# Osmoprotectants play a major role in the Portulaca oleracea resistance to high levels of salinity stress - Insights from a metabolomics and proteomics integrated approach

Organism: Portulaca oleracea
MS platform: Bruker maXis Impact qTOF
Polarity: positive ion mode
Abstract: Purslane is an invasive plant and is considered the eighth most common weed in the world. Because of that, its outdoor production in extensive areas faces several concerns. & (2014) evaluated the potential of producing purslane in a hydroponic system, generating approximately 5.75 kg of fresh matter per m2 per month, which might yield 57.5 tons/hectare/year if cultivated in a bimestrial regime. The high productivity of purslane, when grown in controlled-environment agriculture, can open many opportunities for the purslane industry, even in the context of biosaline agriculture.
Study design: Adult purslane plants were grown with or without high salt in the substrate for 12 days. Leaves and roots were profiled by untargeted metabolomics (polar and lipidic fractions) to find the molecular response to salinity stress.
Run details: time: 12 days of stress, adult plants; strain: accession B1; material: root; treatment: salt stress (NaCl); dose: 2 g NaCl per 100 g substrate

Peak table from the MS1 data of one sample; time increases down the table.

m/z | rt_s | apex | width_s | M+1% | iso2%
955.685 | 173 | 7.9e2 | 6 | - | -
699.494 | 173 | 1.1e3 | 15 | - | -
739.537 | 173 | 7.8e2 | 13 | - | -
1192.845 | 174 | 1.4e3 | 7 | - | -
729.387 | 174 | 1.0e3 | 5 | - | -
797.372 | 174 | 8.4e2 | 4 | - | -
327.303 | 174 | 7.4e2 | 3 | - | -
546.489 | 174 | 1.6e3 | 7 | - | -
719.381 | 174 | 1.4e3 | 7 | - | -
731.541 | 174 | 1.1e3 | 6 | - | -
444.419 | 174 | 9.4e2 | 5 | - | -
345.142 | 174 | 8.8e2 | 9 | - | -
359.317 | 174 | 8.5e2 | 6 | - | -
1170.913 | 175 | 1.5e3 | 6 | 77 | -
955.576 | 175 | 1.3e3 | 7 | 79 | -
778.234 | 175 | 8.7e2 | 5 | - | -
720.192 | 175 | 8.5e2 | 7 | - | -
602.438 | 175 | 1.4e3 | 8 | - | -
313.278 | 175 | 1.0e3 | 4 | - | -
758.549 | 175 | 9.2e2 | 5 | - | -
989.706 | 176 | 1.4e3 | 9 | 78 | -
1145.825 | 176 | 1.3e3 | 8 | - | -
1193.845 | 176 | 1.0e3 | 4 | - | -
786.573 | 176 | 9.3e2 | 6 | - | -
766.333 | 176 | 8.2e2 | 4 | - | -
455.315 | 176 | 7.2e2 | 8 | - | -
461.364 | 176 | 9.6e2 | 5 | - | -
489.315 | 176 | 9.6e2 | 8 | - | -
406.330 | 176 | 8.2e2 | 17 | - | -
719.540 | 176 | 7.6e2 | 7 | - | -
701.511 | 177 | 1.6e3 | 7 | - | -
613.444 | 177 | 1.5e3 | 10 | - | -
1013.778 | 177 | 7.7e2 | 3 | - | -
1173.852 | 177 | 1.1e3 | 4 | 70 | -
372.885 | 177 | 9.6e2 | 13 | - | -
531.408 | 178 | 1.1e3 | 5 | - | -
539.407 | 178 | 8.5e2 | 4 | - | -
614.450 | 178 | 1.0e3 | 7 | - | -
483.347 | 178 | 8.4e2 | 4 | - | -
315.156 | 179 | 8.6e2 | 3 | - | -
